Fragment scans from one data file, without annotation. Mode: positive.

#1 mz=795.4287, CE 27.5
67.0547 15
81.0708 14
87.0447 20
93.0704 14
285.1013 15
485.1707 28
512.5906 15
517.2056 16
535.2627 22
795.4278 999

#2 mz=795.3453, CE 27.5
251.1179 594
263.1183 317
265.1336 649
279.1130 316
293.1284 314
311.1392 430
533.2133 435
618.2449 359
636.2552 999
654.2658 541

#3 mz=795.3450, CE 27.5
251.1180 579
263.1181 346
265.1340 674
311.1390 553
371.1605 441
492.2137 509
533.2134 386
618.2449 391
636.2556 999
654.2658 616

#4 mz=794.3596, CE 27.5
167.0704 999
193.0861 64
211.0965 138

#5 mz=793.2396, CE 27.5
69.0343 41
87.0671 47
143.0564 999
145.0284 107
147.0443 36
175.0391 56
177.0547 245
207.0654 111
339.1077 42
369.1186 33

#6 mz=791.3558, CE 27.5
87.0671 31
143.0563 999
535.1518 53
553.1623 164

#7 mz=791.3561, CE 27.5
87.0672 36
143.0564 999
535.1522 85
773.3456 34

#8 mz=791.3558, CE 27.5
87.0671 38
143.0564 999
535.1518 83
773.3439 33

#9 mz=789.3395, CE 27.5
87.0671 34
143.0564 999
167.0703 42
535.1519 67

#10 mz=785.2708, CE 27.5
69.0343 81
91.0548 156
119.0494 287
143.0564 986
147.0440 252
175.0390 507
207.0652 999
351.1071 106
369.1180 407
417.1618 79

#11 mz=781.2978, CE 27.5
87.0671 38
143.0564 999
781.2905 32

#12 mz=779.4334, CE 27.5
73.9887 11
298.7249 12
638.4095 14
779.4336 999

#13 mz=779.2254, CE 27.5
87.0672 36
91.0549 68
143.0565 999
535.1523 31

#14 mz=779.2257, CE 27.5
87.0672 36
91.0548 51
143.0565 999
499.1309 34
535.1526 41

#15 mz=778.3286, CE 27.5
91.0548 37
123.0443 31
143.0565 392
167.0704 999
193.0861 44
211.0966 112

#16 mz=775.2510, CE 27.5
87.0671 36
91.0548 55
143.0564 999
535.1522 56
643.2086 68

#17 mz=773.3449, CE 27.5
87.0671 33
143.0564 999
535.1517 65

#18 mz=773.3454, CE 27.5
87.0672 33
143.0565 999
535.1520 64

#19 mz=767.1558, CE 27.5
56.9656 559
98.9759 478
116.9862 410
201.0070 486
219.0174 527
237.0069 387
255.0176 787
261.0283 546
273.0282 999
561.1129 688

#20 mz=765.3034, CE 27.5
87.0671 38
143.0564 999

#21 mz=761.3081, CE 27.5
87.0672 35
143.0564 999
209.1537 35
287.0551 94
535.1526 45
761.3097 47

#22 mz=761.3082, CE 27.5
87.0671 38
127.0391 34
143.0564 999
209.1540 45
535.1517 32
761.3115 55

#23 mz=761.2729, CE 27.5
87.0672 37
105.0704 33
143.0564 999
761.2722 45

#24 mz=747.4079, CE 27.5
71.1036 12
81.0706 15
95.0857 15
103.9617 11
109.1015 16
229.8951 16
323.9799 14
469.2002 17
686.2885 15
747.4138 999

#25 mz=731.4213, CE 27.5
69.0343 76
91.0548 114
119.0494 233
127.0392 41
147.0440 231
175.0390 520
177.0546 39
207.0652 999
351.1075 72
369.1180 599

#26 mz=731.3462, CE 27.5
347.0957 33
483.2202 267
633.2696 38
645.2728 999
713.3354 105
731.3503 191

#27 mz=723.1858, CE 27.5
98.9758 269
189.0071 212
201.0070 430
219.0175 402
261.0281 692
279.0388 474
321.0490 317
381.0714 248
399.0807 247
441.0914 999

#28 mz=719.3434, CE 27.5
225.1384 36
433.2011 43
447.2190 100
475.2128 231
476.2195 43
535.2337 157
561.2495 80
621.2704 117
622.2781 999
623.2818 68

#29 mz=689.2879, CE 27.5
81.0706 81
87.0672 35
143.0564 999
535.1519 38
553.1627 104

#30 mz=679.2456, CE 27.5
87.0671 33
142.0486 258
143.0564 999
631.2242 75

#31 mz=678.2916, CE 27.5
459.2202 436
475.2126 230
547.2640 181
561.2466 157
593.2366 247
606.2839 999
621.2720 419
622.2792 650
645.2949 156
678.2955 269

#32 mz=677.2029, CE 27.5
83.0497 37
87.0672 40
111.0445 58
119.0494 56
143.0564 999
147.0441 222
373.0995 42
499.1320 50
535.1526 54
677.2039 42

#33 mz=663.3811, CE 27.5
143.0564 999
645.3704 70

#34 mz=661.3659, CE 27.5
143.0564 999
625.3439 34
643.3546 65

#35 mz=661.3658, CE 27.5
87.0672 35
143.0565 999
643.3554 38
661.3685 47

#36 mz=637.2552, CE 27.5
87.0671 33
143.0565 999
535.1523 57
637.2519 34

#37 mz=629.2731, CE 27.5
89.0604 7
629.2736 999

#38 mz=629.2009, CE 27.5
91.0548 215
119.0495 316
147.0441 288
175.0391 478
207.0653 999
423.1432 66

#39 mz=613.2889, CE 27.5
56.9656 390
98.9759 514
116.9862 507
134.9967 361
149.0122 555
177.0071 560
293.0542 695
317.1787 999
335.1891 540
553.2683 665

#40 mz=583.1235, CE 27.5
67.0550 48
81.0342 43
95.0498 47
167.0704 39
187.0387 37
199.0398 44
244.0368 289
259.0603 117
287.0550 999
297.0753 66

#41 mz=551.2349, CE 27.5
87.0673 33
107.0860 43
135.0805 73
143.0564 999
167.0706 35
303.0498 104
371.1447 38
551.2357 157

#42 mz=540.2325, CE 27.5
251.1176 117
253.0971 165
265.0970 164
279.1125 163
312.1107 138
327.1338 613
339.1337 848
367.1286 841
399.1552 122
508.2078 999

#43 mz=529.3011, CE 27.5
81.0706 32
87.0671 40
143.0564 999
275.2005 32
349.2371 36

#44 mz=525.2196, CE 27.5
87.0672 38
143.0565 999
525.2219 117

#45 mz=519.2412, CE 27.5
137.0598 92
143.0564 198
271.0600 999
272.0634 65
519.2426 364

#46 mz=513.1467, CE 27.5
87.0672 38
143.0565 999
513.1458 44

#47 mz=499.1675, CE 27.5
87.0672 37
143.0565 999

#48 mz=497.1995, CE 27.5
85.0291 12
86.0971 21
91.0550 13
143.0563 31
249.1463 44
271.0431 20
411.1979 78
435.1988 12
453.2094 209
497.1997 999

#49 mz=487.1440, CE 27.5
161.0234 39
179.0338 999

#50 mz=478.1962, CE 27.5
55.0551 35
85.0290 36
175.0397 32
207.0651 72
228.1383 139
237.1438 246
246.1492 999
316.0894 41

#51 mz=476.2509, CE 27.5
83.0611 999
86.0971 85
88.0400 86
192.0782 115
196.1447 818
224.1396 241
225.0580 192
311.1716 70
314.1059 65
476.2510 350

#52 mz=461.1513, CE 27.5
87.0671 37
143.0564 999
461.1511 52

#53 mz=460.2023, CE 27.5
55.0551 80
72.0815 999
118.0865 794

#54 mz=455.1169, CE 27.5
112.8961 999
455.1160 300

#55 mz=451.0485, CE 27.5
74.9929 8
85.0290 21
138.0554 15
143.0564 27
271.1662 9
289.1375 15
451.0486 999

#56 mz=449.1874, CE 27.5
87.0671 34
143.0563 999

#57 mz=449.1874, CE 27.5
87.0671 34
143.0563 999
287.0549 57

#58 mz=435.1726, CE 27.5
87.0672 35
143.0565 999

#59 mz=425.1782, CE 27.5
81.0706 59
89.0392 65
117.0338 213
145.0284 539
149.0599 83
177.0547 999
243.0464 45
287.0372 284
289.0529 362
425.1776 306

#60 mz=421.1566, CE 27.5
87.0671 33
143.0564 999

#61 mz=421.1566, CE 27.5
87.0670 34
143.0564 999

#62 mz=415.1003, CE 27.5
70.0657 125
84.0451 128
85.0291 101
92.9331 108
97.0767 194
178.9102 105
199.1952 109
272.1248 112
277.9569 120
415.1007 999

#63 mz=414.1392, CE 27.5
83.0499 462
111.0445 601
123.0442 498
136.0618 487
163.0386 999
176.0708 612
204.0657 857
222.0763 770
396.1283 398
414.1429 719

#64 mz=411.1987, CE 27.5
69.0342 10
82.0164 6
91.0548 31
162.9682 7
223.0574 7
325.0359 22
367.0444 7
411.1988 999

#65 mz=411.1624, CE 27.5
70.0658 30
91.0548 12
164.0176 12
203.0526 274
231.0998 43
267.1073 24
291.1078 18
309.1171 27
351.1293 14
411.1625 999

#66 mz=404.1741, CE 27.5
56.9656 152
98.9758 476
116.9861 592
134.9965 474
137.0597 440
226.1112 137
235.0276 412
253.0383 999
276.0544 107
404.1741 659

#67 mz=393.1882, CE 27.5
69.0341 5
70.0657 5
203.0524 7
243.0876 7
349.1263 9
393.1882 999

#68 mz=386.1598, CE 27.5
70.0659 999
123.0442 116
147.0441 73
149.0600 51
165.0548 39
177.0547 560
234.1125 38
329.1019 125
386.1598 395

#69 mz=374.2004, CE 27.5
56.9657 279
128.9861 86
146.9966 194
165.0073 52
315.1628 378
333.1737 999
334.1771 55
351.1842 431
356.1899 162
374.1988 54

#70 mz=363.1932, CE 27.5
56.9656 549
81.0704 614
91.0549 719
93.0704 866
149.0235 654
164.0211 814
169.0137 999
175.0391 903
191.0263 759
345.2402 811

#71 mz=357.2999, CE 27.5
55.0551 796
67.0551 579
69.0707 999
81.0705 681
83.0862 610
88.0763 513
95.0860 659
121.1014 685
135.1169 548
247.2420 557

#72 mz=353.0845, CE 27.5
85.0290 31
111.0996 19
311.0706 21
353.0844 999

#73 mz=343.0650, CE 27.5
67.9248 11
143.0562 21
148.8299 12
180.0041 23
199.0141 15
217.0247 28
253.0594 17
262.0634 15
275.0683 12
343.0649 999

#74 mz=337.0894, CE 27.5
214.2238 27
316.9678 27
337.0889 999

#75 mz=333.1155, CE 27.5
56.9656 6
98.9755 7
98.9848 18
116.9860 6
171.0634 8
189.0432 15
207.0537 9
231.0547 6
273.0922 19
333.1155 999

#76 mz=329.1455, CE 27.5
97.0765 54
98.9846 579
174.9924 60
179.0564 577
180.0641 47
193.0719 83
194.0801 173
296.1111 49
314.1218 195
329.1458 999

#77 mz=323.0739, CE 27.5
69.8915 47
69.9017 270
69.9059 112
103.8792 57
106.0210 55
140.0465 55
154.9240 55
227.0980 57
323.0738 999

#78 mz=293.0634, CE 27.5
56.9656 179
98.9758 270
112.8960 155
116.9862 223
134.9966 136
161.0125 106
251.0439 110
269.0542 308
287.0652 97
293.0624 999

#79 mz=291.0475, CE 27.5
70.0660 488
104.1070 201
143.0566 237
189.0067 192
291.0478 999

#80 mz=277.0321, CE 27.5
119.0191 147
157.0348 158
158.0193 120
161.0296 140
175.0474 124
277.0320 999

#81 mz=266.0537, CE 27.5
85.0290 36
104.1074 64
186.0453 19
208.0978 21
266.0538 999

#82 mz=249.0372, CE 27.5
70.0657 151
94.9301 322
104.8619 130
116.0708 173
162.1288 168
172.8199 149
187.9523 135
249.0382 999

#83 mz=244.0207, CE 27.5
119.0192 324
120.0201 215
137.0295 144
177.0095 285
178.0105 913
218.0409 144
219.0201 187
220.0212 999
221.0177 254
244.0204 219

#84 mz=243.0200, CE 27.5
98.9758 157
116.9862 237
119.0192 409
134.9966 353
137.0296 215
153.0075 98
177.0095 882
217.0408 105
219.0200 999
243.0194 209

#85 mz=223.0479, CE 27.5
95.0687 23
192.8140 12
223.0478 999

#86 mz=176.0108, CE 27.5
132.0211 999
176.0110 216

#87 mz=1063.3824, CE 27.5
251.1179 187
265.1333 173
287.0549 999
293.1281 142
299.0550 275
604.2288 163
636.2546 155
769.2236 163
890.2762 490
910.3025 139

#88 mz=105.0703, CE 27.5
51.0237 20
53.0395 133
65.0396 34
77.0394 33
79.0550 563
95.0498 316
103.0548 393
105.0704 999

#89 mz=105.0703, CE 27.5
51.0238 22
53.0395 105
65.0394 48
77.0392 40
79.0550 533
95.0498 279
103.0547 333
105.0704 999

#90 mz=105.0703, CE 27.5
51.0238 22
53.0395 105
65.0394 48
77.0392 40
79.0550 533
95.0498 279
103.0547 333
105.0704 999

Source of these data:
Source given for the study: Wisteria sinensis
Mass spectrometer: Q Exactive
Study: Reference metabolome of Wisteria sinensis, several tissues, redundant spectra removed
